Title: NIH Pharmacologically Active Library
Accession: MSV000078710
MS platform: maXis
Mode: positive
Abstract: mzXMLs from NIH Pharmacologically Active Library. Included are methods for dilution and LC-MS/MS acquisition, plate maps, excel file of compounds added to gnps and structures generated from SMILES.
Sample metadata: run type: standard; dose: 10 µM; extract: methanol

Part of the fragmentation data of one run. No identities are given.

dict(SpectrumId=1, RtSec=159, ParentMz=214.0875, peak_mz=[76.0206, 98.9738, 104.0694, 104.9566, 107.0715, 114.0950, 121.9519, 136.0695, 157.0636, 170.0404, 179.0754, 180.9179], int=[488, 422, 366, 133, 455, 389, 433, 999, 500, 621, 433, 344])

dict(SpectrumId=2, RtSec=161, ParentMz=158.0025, peak_mz=[101.2040, 142.0094], int=[999, 977])

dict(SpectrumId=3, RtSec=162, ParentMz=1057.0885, peak_mz=[101.0198, 114.1056, 136.0138, 136.0697, 137.1051, 214.0566, 315.0877, 334.1422, 496.9902, 528.1290, 589.9769, 612.7111, 626.7482, 653.9500, 660.8394, 661.9553, 814.9817, 819.8928, 821.9971, 856.8260, 881.1636, 901.2888, 907.2502, 943.9940, 944.0828, 944.1527, 944.9887, 949.8736], int=[250, 243, 138, 572, 368, 145, 243, 204, 256, 171, 296, 223, 210, 204, 302, 217, 270, 237, 230, 204, 210, 204, 164, 999, 223, 329, 322, 158])

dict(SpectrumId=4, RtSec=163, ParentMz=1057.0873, peak_mz=[76.8994, 133.9833, 136.0701, 141.0125, 486.1828, 500.1412, 537.0400, 543.8001, 544.7753, 666.1971, 670.8288, 692.8334, 707.9987, 712.2101, 738.5947, 793.7680, 794.6935, 818.7761, 922.0281, 931.6628, 943.9964, 944.1099, 944.9112, 944.9937, 945.9924, 946.9865, 947.3356, 948.6716], int=[190, 200, 629, 300, 185, 140, 265, 255, 100, 110, 110, 100, 185, 210, 130, 110, 140, 140, 135, 110, 999, 130, 105, 325, 145, 105, 130, 155])

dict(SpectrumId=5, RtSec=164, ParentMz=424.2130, peak_mz=[88.0888, 90.0405, 99.9384, 99.9782, 126.9790, 152.0341, 156.9263, 170.0413, 170.9499, 171.0488, 180.9794, 188.0524, 189.0358, 198.0441, 199.0454, 200.0449, 206.0776, 216.0520, 217.0592, 234.0629, 265.1295, 272.8858, 295.1957, 311.1248, 312.1375, 313.2039, 331.2089, 373.0253], int=[122, 138, 183, 112, 99, 112, 118, 317, 163, 118, 150, 173, 144, 999, 253, 128, 135, 423, 157, 144, 160, 154, 144, 227, 138, 102, 138, 99])

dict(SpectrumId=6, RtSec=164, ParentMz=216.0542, peak_mz=[136.0718, 151.0702, 156.0623, 158.8948, 174.0766, 189.0385, 191.1021, 194.9458], int=[999, 545, 313, 373, 373, 414, 444, 353])

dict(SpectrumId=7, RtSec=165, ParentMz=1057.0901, peak_mz=[107.9693, 111.8778, 136.0698, 136.0904, 226.8097, 326.9088, 334.1387, 436.9601, 493.3806, 497.3898, 631.7563, 653.0089, 670.7878, 675.3991, 728.6539, 735.6606, 756.6467, 786.6625, 791.5660, 794.6602, 804.1652, 943.9084, 943.9918, 945.0059, 945.9796, 946.6071, 951.1319, 1039.9037], int=[174, 189, 610, 231, 95, 126, 242, 231, 242, 116, 242, 152, 210, 126, 205, 216, 100, 163, 179, 279, 321, 95, 999, 631, 195, 121, 116, 95])

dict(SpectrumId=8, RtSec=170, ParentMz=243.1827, peak_mz=[67.9612, 99.0434, 101.0197, 102.0901, 103.1033, 104.0470, 121.0985, 121.9629, 123.1126, 124.1199, 126.0518, 127.0351, 128.1046, 129.1051, 138.9849, 141.1048, 145.0465, 146.0559, 146.8580, 156.9987, 164.9376, 167.0713, 184.1637, 185.1753, 189.0660, 202.1059, 203.1070, 216.9376], int=[92, 211, 123, 999, 150, 67, 150, 126, 303, 113, 135, 178, 254, 129, 126, 86, 901, 224, 77, 126, 138, 34, 120, 116, 31, 447, 126, 110])

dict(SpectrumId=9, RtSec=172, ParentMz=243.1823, peak_mz=[63.0534, 63.0914, 95.0861, 100.1237, 101.0259, 102.0106, 102.0905, 102.1107, 103.0971, 103.8888, 123.0623, 123.1141, 124.1173, 125.1377, 128.1083, 129.1459, 132.0002, 134.9736, 168.9340, 171.8230, 184.1557, 186.0268, 193.1355, 198.9319, 233.9362], int=[122, 27, 115, 30, 110, 112, 999, 227, 294, 35, 47, 573, 115, 72, 197, 37, 145, 70, 140, 115, 95, 47, 127, 30, 102])

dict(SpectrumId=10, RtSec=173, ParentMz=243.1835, peak_mz=[45.0257, 84.8885, 93.0667, 95.0860, 101.0318, 101.9824, 102.0902, 103.0925, 108.0934, 114.0907, 114.9555, 116.8842, 120.0492, 121.0984, 123.1153, 124.1167, 125.9851, 128.1053, 134.9481, 143.0978, 162.0769, 176.8925, 181.0383, 184.1614, 201.9384], int=[41, 48, 36, 120, 35, 38, 999, 125, 38, 43, 39, 40, 43, 38, 225, 72, 36, 65, 46, 52, 45, 47, 38, 43, 48])

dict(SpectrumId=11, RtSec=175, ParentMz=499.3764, peak_mz=[108.9851, 116.1047, 123.1130, 142.1182, 156.9439, 162.0744, 175.0023, 184.1698, 188.8717, 194.9737, 202.1025, 211.0967, 313.2041, 325.2197, 325.8625, 342.0511, 344.9211, 385.2409, 398.0421, 398.9877, 399.2921, 399.9345, 400.2889, 408.7475, 412.3732, 420.8640, 443.3072, 457.0743], int=[303, 999, 230, 260, 218, 176, 206, 206, 236, 303, 224, 236, 351, 279, 315, 194, 248, 157, 127, 157, 194, 97, 224, 139, 133, 242, 145, 170])

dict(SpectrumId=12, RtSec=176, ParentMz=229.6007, peak_mz=[61.9519, 93.0572, 106.0668, 108.0252, 112.0502, 120.0494, 125.0242, 129.0565, 132.0506, 140.0477, 143.1027, 146.0583, 161.0753, 162.0807, 163.0588, 165.0758, 166.0259, 173.0845, 174.0524, 175.0515, 177.0463, 189.0788, 193.0940, 214.0741, 215.0547, 216.0627], int=[300, 284, 289, 305, 300, 284, 294, 379, 284, 321, 284, 736, 436, 337, 999, 594, 315, 458, 494, 494, 284, 579, 289, 300, 315, 426])

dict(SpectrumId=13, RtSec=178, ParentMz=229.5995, peak_mz=[98.0593, 128.0502, 135.0670, 136.0737, 142.0449, 151.0794, 158.0641, 164.0713, 165.0765, 166.0798, 167.0695, 169.0672, 176.0715, 183.0475, 184.0738, 188.0675, 189.0735, 190.0835, 201.0387, 201.0755, 202.0843, 203.0514, 212.0629, 215.0507, 216.0656, 217.0705, 225.0783, 228.0628], int=[464, 662, 999, 550, 530, 683, 540, 464, 438, 729, 484, 520, 729, 515, 382, 922, 754, 571, 545, 464, 443, 408, 474, 683, 739, 423, 398, 484])

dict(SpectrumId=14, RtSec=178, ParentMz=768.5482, peak_mz=[60.9673, 102.0912, 115.0367, 124.1177, 158.9551, 166.1566, 176.0280, 183.1630, 192.9612, 202.1052, 241.1449, 245.1517, 273.2971, 285.1931, 302.2065, 303.1795, 303.2072, 372.4261, 385.2728, 386.2729, 467.3481, 468.3472, 505.8687, 508.2397, 522.4680, 588.0643, 661.9403, 732.3929], int=[491, 352, 360, 278, 311, 385, 270, 262, 352, 999, 278, 270, 344, 360, 246, 352, 311, 270, 524, 295, 287, 352, 287, 278, 262, 295, 369, 287])

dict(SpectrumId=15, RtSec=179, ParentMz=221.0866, peak_mz=[104.0348, 111.0456, 118.0469, 123.0401, 125.0418, 127.0552, 131.0665, 133.0679, 138.0127, 142.0378, 150.0852, 151.0825, 154.0537, 158.0729, 159.0730, 165.0722, 167.0480, 168.2077, 175.0943, 188.0712, 199.0685, 199.1030, 201.0371, 202.0631, 203.0997, 209.0109, 213.0793, 215.0897], int=[412, 357, 380, 745, 365, 507, 357, 365, 412, 444, 373, 539, 420, 555, 428, 452, 373, 531, 365, 999, 404, 444, 380, 491, 373, 428, 412, 389])

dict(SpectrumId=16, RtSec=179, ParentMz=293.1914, peak_mz=[54.9990, 71.0291, 95.0841, 99.0461, 101.0258, 102.0904, 120.0536, 121.0917, 123.0401, 123.1154, 128.1063, 140.1064, 145.0467, 154.0103, 160.1442, 162.0693, 176.0464, 184.1690, 198.9232, 202.1062, 203.1021, 205.0702, 206.9414, 210.1203, 218.9474, 228.1197, 249.0280, 284.1828], int=[142, 104, 119, 93, 106, 624, 91, 101, 98, 336, 104, 145, 673, 98, 111, 116, 104, 109, 140, 999, 217, 88, 101, 104, 150, 135, 98, 93])

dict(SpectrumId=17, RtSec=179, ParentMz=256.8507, peak_mz=[70.0078, 82.0734, 86.8862, 92.9285, 93.0686, 95.0841, 99.0402, 101.0198, 102.0900, 102.1171, 103.0949, 123.0489, 123.1137, 124.1154, 125.1197, 126.0518, 127.0507, 137.0650, 144.8939, 145.0486, 145.8202, 146.0486, 160.0737, 170.0455, 184.1690, 198.0007, 202.1045, 245.0706], int=[102, 118, 89, 102, 84, 95, 107, 151, 999, 66, 130, 138, 718, 79, 107, 87, 107, 95, 66, 616, 72, 128, 100, 102, 128, 125, 273, 120])

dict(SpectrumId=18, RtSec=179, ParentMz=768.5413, peak_mz=[100.8639, 102.0901, 123.1130, 166.1591, 184.1609, 195.0042, 202.1087, 302.1924, 315.9645, 324.2081, 330.8250, 385.2633, 386.2883, 405.3019, 467.3380, 472.2576, 474.8347, 521.8264, 527.0134, 543.0253, 559.8275, 563.2612, 585.3619, 586.4047, 596.7452, 617.1285, 634.2299, 768.5397], int=[135, 164, 164, 168, 131, 168, 184, 164, 131, 151, 139, 319, 147, 184, 172, 164, 135, 151, 147, 139, 131, 209, 237, 168, 176, 139, 221, 999])

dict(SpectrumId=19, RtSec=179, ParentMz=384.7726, peak_mz=[101.0218, 102.0901, 110.0912, 123.1139, 128.1077, 145.0401, 177.1176, 191.0828, 193.2072, 202.1097, 203.0968, 204.1619, 215.1121, 268.9219, 279.1554, 282.0161, 284.1761, 285.1735, 295.1957, 326.0779, 330.8286, 374.0409, 376.2730, 382.2151], int=[472, 971, 305, 611, 370, 370, 250, 435, 148, 999, 314, 351, 444, 250, 250, 481, 509, 240, 305, 379, 324, 351, 250, 333])

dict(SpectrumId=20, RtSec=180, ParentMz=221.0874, peak_mz=[66.0484, 103.0505, 106.0645, 107.0364, 108.0375, 118.0729, 128.0466, 128.0623, 129.0583, 131.0513, 131.0748, 135.0670, 137.0807, 157.0610, 160.0741, 161.0695, 174.0573, 175.0585, 184.0758, 186.0517, 187.0572, 188.0668, 189.0784, 190.0846, 210.0830, 211.0612, 213.0792, 215.0586], int=[313, 396, 644, 295, 281, 290, 290, 368, 534, 341, 470, 285, 437, 460, 750, 309, 285, 451, 345, 493, 336, 769, 999, 465, 309, 400, 414, 309])

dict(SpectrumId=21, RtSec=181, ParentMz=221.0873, peak_mz=[106.0615, 116.0593, 129.9137, 133.0587, 136.0777, 137.0650, 144.0789, 145.0586, 146.0534, 151.0800, 160.0530, 161.0820, 163.8198, 173.0786, 174.0522, 184.0801, 186.0809, 187.0640, 189.0793, 199.0973, 199.1366, 201.0370, 202.0373, 202.0928, 208.0772, 215.0507, 215.0712, 216.0607], int=[814, 437, 429, 437, 644, 511, 540, 651, 651, 814, 659, 696, 518, 584, 999, 577, 474, 518, 792, 518, 451, 592, 614, 466, 584, 718, 703, 621])

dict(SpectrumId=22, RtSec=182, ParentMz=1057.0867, peak_mz=[113.0047, 136.0726, 137.0790, 139.0106, 393.3658, 461.0442, 493.5041, 533.8574, 543.5215, 578.8330, 662.3239, 718.8865, 744.0301, 748.6465, 809.4451, 826.1794, 842.8191, 849.9241, 859.6247, 861.5516, 878.3532, 904.9912, 943.2414, 943.9863, 944.0997, 944.9858, 945.9775, 1054.6923], int=[408, 999, 352, 295, 245, 245, 189, 195, 251, 195, 176, 327, 195, 201, 245, 289, 327, 214, 182, 264, 189, 176, 207, 811, 182, 289, 214, 195])

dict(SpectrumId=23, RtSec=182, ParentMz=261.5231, peak_mz=[99.0351, 99.0589, 99.8628, 102.0879, 103.0929, 108.0913, 110.0891, 116.1059, 117.1102, 122.1035, 123.1129, 128.1028, 136.0648, 142.1220, 145.0503, 146.0510, 162.8989, 178.0831, 196.0172, 198.9316, 202.0288, 202.1137, 216.9404, 228.1124, 247.1094], int=[268, 239, 152, 608, 398, 326, 326, 290, 311, 362, 999, 297, 261, 340, 840, 405, 290, 282, 203, 261, 290, 680, 333, 268, 311])

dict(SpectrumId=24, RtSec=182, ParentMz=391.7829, peak_mz=[82.1076, 95.0918, 102.0882, 115.9692, 116.1051, 117.1124, 122.9098, 123.1147, 128.1052, 143.0858, 146.0606, 160.0535, 161.9375, 166.0642, 193.0882, 198.1828, 202.1088, 216.1174, 220.8925, 221.0819, 225.0325, 227.1304, 241.1849, 284.1751, 285.1844, 302.2062, 316.2086, 385.2601], int=[338, 488, 917, 308, 999, 428, 338, 721, 285, 323, 225, 300, 315, 398, 203, 308, 999, 383, 210, 308, 203, 293, 285, 255, 330, 240, 300, 285])

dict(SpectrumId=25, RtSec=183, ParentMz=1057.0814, peak_mz=[129.9863, 132.9875, 135.9998, 136.0715, 239.8606, 291.1163, 325.2158, 368.2621, 495.0174, 503.1947, 555.0762, 640.7275, 651.0314, 677.0394, 697.6824, 737.9779, 803.2673, 833.9840, 856.7499, 869.1689, 901.9219, 926.5601, 943.9927, 944.8802, 944.9409, 945.0123, 945.9841, 948.8429], int=[408, 374, 487, 999, 278, 348, 313, 261, 339, 295, 235, 495, 269, 261, 278, 356, 469, 278, 513, 243, 321, 269, 869, 304, 313, 235, 261, 304])

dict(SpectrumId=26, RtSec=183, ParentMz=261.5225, peak_mz=[99.0422, 101.0298, 102.0902, 108.0892, 115.9414, 116.1058, 119.0872, 122.0551, 123.0224, 123.1157, 124.1154, 128.1028, 130.9366, 142.1232, 144.0660, 145.0482, 159.1557, 160.9789, 168.9286, 181.0222, 198.9344, 202.0994, 202.1986, 204.0879, 215.9828, 216.9404, 218.1852], int=[706, 495, 687, 467, 302, 467, 431, 330, 137, 422, 367, 257, 385, 440, 110, 999, 137, 183, 312, 339, 385, 431, 183, 367, 339, 321, 358])

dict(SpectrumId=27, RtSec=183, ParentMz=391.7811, peak_mz=[50.9617, 81.0093, 102.0902, 116.1075, 123.1178, 128.1096, 142.1208, 149.0186, 175.0495, 175.8536, 202.1072, 212.0751, 215.8863, 238.9429, 242.8570, 266.9149, 280.7339, 284.1927, 295.7875, 302.1888, 314.8297, 316.2157, 321.0083, 324.2079, 325.2194, 345.2646, 349.1811, 385.2522], int=[324, 306, 405, 999, 459, 549, 288, 234, 297, 135, 387, 504, 378, 270, 333, 468, 342, 144, 108, 423, 279, 261, 396, 639, 378, 45, 342, 261])

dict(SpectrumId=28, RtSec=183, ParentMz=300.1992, peak_mz=[63.9018, 86.0422, 95.0860, 99.0406, 102.0909, 115.0371, 116.1044, 121.1070, 123.1149, 124.1198, 126.0547, 127.0597, 143.0924, 144.0636, 145.0467, 146.0561, 156.0946, 159.0621, 163.0894, 169.1109, 171.1060, 184.0879, 202.1027, 203.1074, 210.0856, 216.1216, 228.1312, 245.1493], int=[222, 148, 145, 280, 326, 416, 696, 151, 999, 158, 251, 145, 728, 190, 986, 193, 158, 383, 206, 210, 155, 151, 979, 206, 158, 393, 174, 370])

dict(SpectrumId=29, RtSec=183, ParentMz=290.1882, peak_mz=[47.0023, 97.9191, 102.0892, 109.0640, 121.0544, 123.1159, 124.1146, 131.8720, 143.0873, 145.0465, 146.0524, 158.1104, 160.9133, 170.0740, 174.1238, 183.1062, 185.0831, 187.0979, 188.1119, 202.1078, 220.2126, 227.1385, 229.1304, 233.1025, 246.0967, 253.1533, 261.0970, 284.1810], int=[286, 211, 929, 266, 221, 662, 256, 191, 487, 964, 231, 206, 206, 186, 221, 211, 191, 241, 311, 999, 196, 191, 216, 181, 226, 216, 186, 261])

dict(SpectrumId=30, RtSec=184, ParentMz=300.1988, peak_mz=[67.0063, 93.0820, 97.0486, 99.0425, 115.0365, 116.1064, 119.1285, 123.1142, 126.0568, 142.1198, 143.0912, 144.0650, 145.0489, 147.0568, 155.0891, 159.0623, 160.0692, 162.0709, 163.0513, 188.0874, 202.1060, 203.1080, 204.1193, 210.8739, 216.1216, 217.1281, 228.1259, 245.1470], int=[99, 90, 76, 207, 179, 933, 86, 465, 85, 128, 267, 114, 729, 77, 90, 262, 107, 124, 79, 97, 999, 181, 76, 76, 266, 82, 119, 199])

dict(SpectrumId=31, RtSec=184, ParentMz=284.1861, peak_mz=[77.0636, 95.0737, 99.0425, 101.0228, 102.0903, 105.8782, 108.0664, 108.0933, 112.8800, 115.0659, 123.1145, 136.1113, 140.1449, 143.0918, 144.0623, 145.0479, 147.0123, 156.0971, 157.0959, 162.0733, 169.8820, 174.1658, 184.1008, 202.1067, 227.1440, 228.1186, 245.1453, 284.1883], int=[118, 82, 148, 232, 118, 90, 90, 85, 97, 100, 468, 94, 123, 191, 102, 996, 80, 150, 92, 151, 87, 87, 141, 999, 155, 195, 232, 95])

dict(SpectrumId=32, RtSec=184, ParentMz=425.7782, peak_mz=[98.8609, 101.9643, 104.0449, 122.9849, 123.1192, 124.1267, 143.0913, 145.0484, 156.0991, 184.1280, 202.1048, 227.1364, 228.1247, 245.1508, 246.1561, 247.1689, 284.1788, 285.1751, 285.6846, 285.8797, 286.1894, 298.1781, 298.6941, 311.2028, 324.2127, 385.2700, 407.3079, 421.7584], int=[109, 98, 113, 96, 176, 98, 239, 389, 111, 204, 999, 132, 113, 96, 109, 104, 193, 209, 122, 98, 200, 104, 119, 98, 117, 130, 130, 106])

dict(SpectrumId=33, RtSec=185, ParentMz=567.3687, peak_mz=[61.9800, 99.0450, 102.0909, 123.1151, 145.0472, 152.9500, 166.1591, 168.0373, 192.0663, 193.0883, 202.1082, 202.8983, 203.1082, 252.9285, 300.8169, 303.9145, 308.9246, 313.9052, 324.2190, 380.8504, 385.2562, 395.4767, 445.2535, 485.2881, 486.2874, 511.2952, 520.1953, 567.3611], int=[168, 200, 157, 219, 153, 98, 186, 124, 142, 153, 999, 117, 485, 109, 113, 146, 160, 146, 346, 124, 98, 139, 168, 507, 310, 160, 160, 470])

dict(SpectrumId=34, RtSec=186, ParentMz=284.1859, peak_mz=[55.0433, 99.0415, 100.0479, 101.0209, 102.0906, 114.0694, 115.0622, 123.1161, 126.0536, 127.0380, 128.1045, 137.0860, 143.0920, 145.0483, 146.0472, 156.1043, 169.0917, 171.0696, 183.1116, 184.0069, 184.0942, 202.1065, 203.1479, 227.1353, 228.1182, 229.1206, 245.1389, 270.9100], int=[42, 187, 43, 90, 202, 50, 51, 452, 69, 73, 44, 42, 80, 874, 95, 125, 46, 49, 50, 47, 42, 999, 60, 62, 86, 46, 78, 42])

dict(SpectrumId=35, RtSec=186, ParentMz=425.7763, peak_mz=[95.0045, 102.0929, 109.0746, 110.8569, 123.1167, 126.0498, 143.0912, 144.0589, 145.0472, 146.0582, 162.0768, 166.1579, 166.1770, 184.1318, 187.8008, 202.1060, 227.1350, 228.1233, 245.1485, 268.1586, 284.1783, 285.1794, 298.1886, 314.8545, 324.2166, 325.2051, 327.2230, 384.7212], int=[127, 245, 130, 111, 283, 200, 243, 104, 292, 108, 106, 106, 115, 415, 106, 999, 163, 106, 174, 108, 179, 450, 139, 134, 288, 122, 151, 113])

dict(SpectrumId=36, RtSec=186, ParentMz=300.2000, peak_mz=[68.0958, 76.9658, 77.8852, 98.9618, 99.0411, 101.9562, 102.0895, 115.0390, 116.1022, 119.0829, 119.9576, 123.1152, 124.1198, 126.0658, 127.0373, 143.0920, 145.0481, 152.9204, 156.0673, 159.0645, 202.1062, 205.9604, 216.1219, 218.1411, 231.9341, 243.0742, 246.1248, 251.9039], int=[160, 180, 211, 172, 156, 234, 558, 160, 156, 164, 168, 999, 183, 183, 304, 195, 414, 160, 160, 437, 601, 183, 375, 191, 230, 183, 156, 144])

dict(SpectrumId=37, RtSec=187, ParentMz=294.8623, peak_mz=[95.0860, 99.0438, 101.0198, 102.0895, 103.0949, 115.0376, 116.1022, 121.1027, 123.1144, 124.1252, 128.0150, 128.1029, 138.9637, 143.0901, 144.0692, 145.0467, 159.0663, 162.0776, 169.0936, 184.1312, 185.1075, 192.9915, 202.1033, 203.1126, 216.1206, 217.1330, 245.1417, 285.1880], int=[247, 609, 220, 582, 220, 211, 257, 220, 719, 284, 202, 247, 206, 697, 225, 999, 417, 270, 325, 261, 202, 257, 907, 348, 614, 202, 403, 390])

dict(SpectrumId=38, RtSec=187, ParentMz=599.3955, peak_mz=[102.0896, 103.0949, 115.0451, 123.1152, 124.1132, 128.1052, 159.0603, 185.1671, 198.1828, 202.1126, 206.9528, 216.1191, 217.1223, 238.0362, 278.9160, 285.1768, 298.1977, 302.2011, 303.1954, 323.2161, 345.2462, 354.8725, 355.1237, 374.3219, 386.2672, 438.8926, 464.0922, 599.3903], int=[973, 386, 315, 333, 280, 798, 421, 342, 394, 272, 622, 280, 289, 430, 298, 386, 438, 342, 368, 438, 280, 377, 289, 298, 447, 289, 359, 999])

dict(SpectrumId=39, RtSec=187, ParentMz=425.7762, peak_mz=[52.0103, 99.0450, 101.0238, 104.8831, 123.1135, 124.1132, 126.0572, 139.8191, 145.0461, 146.0462, 154.0548, 184.1310, 196.9239, 197.1446, 202.1044, 203.1076, 243.1456, 245.1487, 257.1561, 261.0038, 284.1825, 285.1862, 296.2019, 313.2003, 321.2046, 324.2206, 332.0861, 413.7483], int=[326, 277, 250, 326, 478, 244, 271, 217, 500, 244, 244, 527, 342, 223, 999, 239, 293, 315, 212, 261, 217, 467, 244, 250, 271, 369, 212, 223])

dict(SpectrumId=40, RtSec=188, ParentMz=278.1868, peak_mz=[94.9754, 99.0434, 101.0218, 102.0909, 103.0848, 115.0366, 116.1043, 117.8999, 118.8463, 123.1164, 123.1439, 134.9550, 139.0130, 145.0491, 159.0654, 171.1217, 192.0111, 194.9569, 202.1033, 203.1025, 207.0932, 216.1191, 216.9493, 218.8797, 228.1335, 231.0771, 240.1444, 258.1754], int=[340, 527, 494, 220, 154, 384, 428, 428, 165, 999, 143, 494, 483, 944, 483, 571, 351, 637, 582, 538, 483, 406, 329, 483, 351, 450, 428, 516])

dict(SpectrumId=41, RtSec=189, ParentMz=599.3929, peak_mz=[102.0936, 112.9942, 133.8474, 158.9650, 159.0604, 166.1617, 171.9925, 216.1175, 226.9565, 273.9390, 283.0431, 298.1956, 301.2037, 314.8440, 367.2470, 384.0305, 385.2724, 394.8595, 403.8607, 413.8617, 419.8068, 420.0108, 425.3140, 485.2178, 502.8958, 528.7375, 549.0483], int=[440, 365, 236, 107, 451, 344, 451, 999, 333, 247, 398, 387, 516, 387, 473, 344, 279, 387, 741, 322, 419, 601, 398, 290, 215, 140, 376])

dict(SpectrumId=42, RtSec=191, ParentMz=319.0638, peak_mz=[90.8697, 101.0219, 102.0910, 107.0467, 115.0473, 116.0121, 117.0553, 160.8906, 164.0543, 165.0652, 167.0705, 168.9572, 180.0808, 188.0137, 191.0750, 192.0785, 193.0866, 194.0913, 195.0431, 196.9156, 211.0908, 212.0781, 237.1036, 260.0593, 262.0457, 265.7716, 274.0066, 317.1119], int=[62, 74, 70, 75, 147, 63, 81, 72, 62, 72, 130, 65, 70, 72, 63, 303, 999, 115, 63, 69, 62, 67, 81, 67, 65, 84, 62, 67])

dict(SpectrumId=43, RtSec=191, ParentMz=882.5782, peak_mz=[103.0970, 134.9990, 150.1591, 202.1109, 216.1175, 270.9789, 302.1925, 333.0444, 351.1852, 385.2825, 386.2802, 386.2883, 419.9048, 500.2748, 500.3059, 516.8506, 525.3015, 532.8095, 536.8418, 546.7655, 546.7981, 648.3530, 668.4698, 730.5892, 778.0498, 801.8187, 835.6407, 882.5657], int=[999, 358, 423, 543, 782, 391, 261, 532, 293, 478, 521, 467, 380, 434, 261, 467, 510, 478, 413, 413, 456, 304, 445, 326, 293, 293, 315, 423])

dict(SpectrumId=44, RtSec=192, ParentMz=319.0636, peak_mz=[50.9506, 73.9009, 102.0870, 106.1016, 107.0530, 115.0505, 130.8320, 149.8740, 152.9501, 164.8993, 165.0651, 165.0692, 167.0732, 168.0754, 170.9683, 171.9613, 191.0734, 192.0768, 193.0872, 194.0549, 194.0914, 195.0961, 232.1738, 245.9755, 246.9845, 272.0063, 273.0004, 274.0047], int=[64, 75, 65, 82, 61, 61, 61, 56, 69, 53, 158, 126, 69, 67, 101, 62, 53, 391, 999, 64, 225, 53, 63, 59, 57, 89, 53, 93])

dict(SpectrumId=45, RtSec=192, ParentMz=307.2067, peak_mz=[59.9089, 64.0101, 79.8758, 93.0687, 94.0486, 96.0453, 99.0392, 115.0371, 116.1048, 117.0672, 120.0820, 123.1121, 126.0500, 145.0485, 146.1209, 159.0640, 198.1802, 200.1464, 202.1089, 203.1115, 216.1197, 216.1246, 238.0855, 246.1282, 247.1535, 261.1634, 285.1703, 293.9013], int=[391, 244, 266, 239, 239, 304, 255, 999, 923, 282, 304, 657, 250, 890, 244, 983, 293, 277, 554, 244, 684, 407, 239, 271, 277, 282, 293, 250])

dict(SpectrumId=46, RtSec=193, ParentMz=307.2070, peak_mz=[49.9048, 76.9763, 87.9283, 95.0903, 99.0438, 101.0241, 101.0619, 102.0907, 108.0934, 115.0382, 115.8707, 116.1054, 118.1097, 121.0980, 122.1344, 123.1159, 142.1222, 145.0485, 156.0997, 159.0629, 184.1313, 197.1056, 200.1406, 202.1076, 204.0499, 216.1191, 217.1165, 217.1459], int=[82, 68, 76, 73, 242, 114, 64, 105, 84, 264, 72, 999, 68, 77, 80, 545, 82, 723, 118, 326, 68, 69, 139, 980, 77, 174, 69, 93])

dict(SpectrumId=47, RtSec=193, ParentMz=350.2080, peak_mz=[53.0417, 67.0308, 75.9893, 102.0892, 114.0525, 115.0370, 123.1176, 124.1221, 128.1066, 136.0719, 143.0926, 145.0486, 156.0948, 159.0630, 162.0750, 168.1510, 176.0848, 183.8127, 184.1664, 202.1049, 203.1098, 214.0655, 216.1228, 217.1253, 222.1428, 223.1115, 227.1348, 324.2360], int=[159, 184, 192, 295, 166, 155, 527, 240, 288, 170, 999, 840, 177, 442, 173, 210, 188, 195, 166, 855, 181, 192, 568, 195, 159, 173, 188, 221])

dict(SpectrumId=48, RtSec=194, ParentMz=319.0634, peak_mz=[58.0425, 59.0033, 84.9436, 91.8934, 102.0910, 105.8946, 115.0559, 125.0463, 126.8624, 128.1165, 131.1326, 157.0237, 164.0238, 165.0143, 167.0748, 171.1268, 178.0620, 186.7958, 191.0696, 192.0799, 193.0137, 193.0868, 193.8359, 194.0932, 195.0821, 202.0714, 225.0805, 274.0192], int=[59, 58, 64, 60, 73, 73, 103, 82, 63, 65, 64, 72, 58, 76, 109, 63, 65, 67, 61, 472, 65, 999, 71, 130, 60, 78, 110, 148])

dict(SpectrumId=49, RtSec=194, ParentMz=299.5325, peak_mz=[74.9466, 95.0861, 97.9704, 99.0424, 102.0914, 115.0381, 116.1060, 117.1048, 121.1027, 123.1160, 128.1075, 137.0208, 140.1390, 143.0942, 143.1217, 145.0503, 159.0620, 166.1541, 166.9298, 179.9661, 196.1288, 200.1464, 202.1063, 216.1186, 217.1165, 241.1449, 252.1190, 260.1172], int=[158, 150, 154, 233, 315, 173, 999, 270, 173, 432, 165, 199, 146, 173, 169, 913, 492, 184, 188, 154, 199, 184, 871, 278, 158, 180, 222, 203])

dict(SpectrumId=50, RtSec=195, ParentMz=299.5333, peak_mz=[62.0412, 95.0356, 95.0851, 99.0448, 101.0184, 102.0921, 116.1044, 117.1103, 123.1133, 124.1200, 128.1173, 129.1097, 142.1162, 142.9670, 143.0984, 145.0483, 149.9105, 156.0948, 159.0626, 175.0550, 184.0989, 202.1059, 213.1521, 214.1325, 216.1254, 217.1488, 228.1126, 284.1763], int=[111, 111, 123, 119, 111, 116, 452, 128, 914, 208, 169, 140, 220, 106, 157, 503, 131, 121, 302, 123, 114, 999, 128, 116, 285, 111, 128, 121])

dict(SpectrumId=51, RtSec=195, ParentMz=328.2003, peak_mz=[82.0644, 99.0391, 101.0199, 102.0877, 115.0398, 123.1149, 123.9759, 132.8821, 143.0923, 145.0486, 147.0849, 159.0631, 162.0694, 167.9810, 184.0962, 193.1189, 202.1060, 203.1093, 210.9927, 214.9692, 216.1228, 227.1362, 228.1180, 228.1457, 238.1531, 245.1418, 267.1657, 276.1906], int=[252, 302, 236, 445, 258, 719, 230, 198, 384, 697, 214, 236, 225, 252, 214, 220, 999, 209, 285, 187, 373, 258, 225, 192, 209, 192, 252, 329])
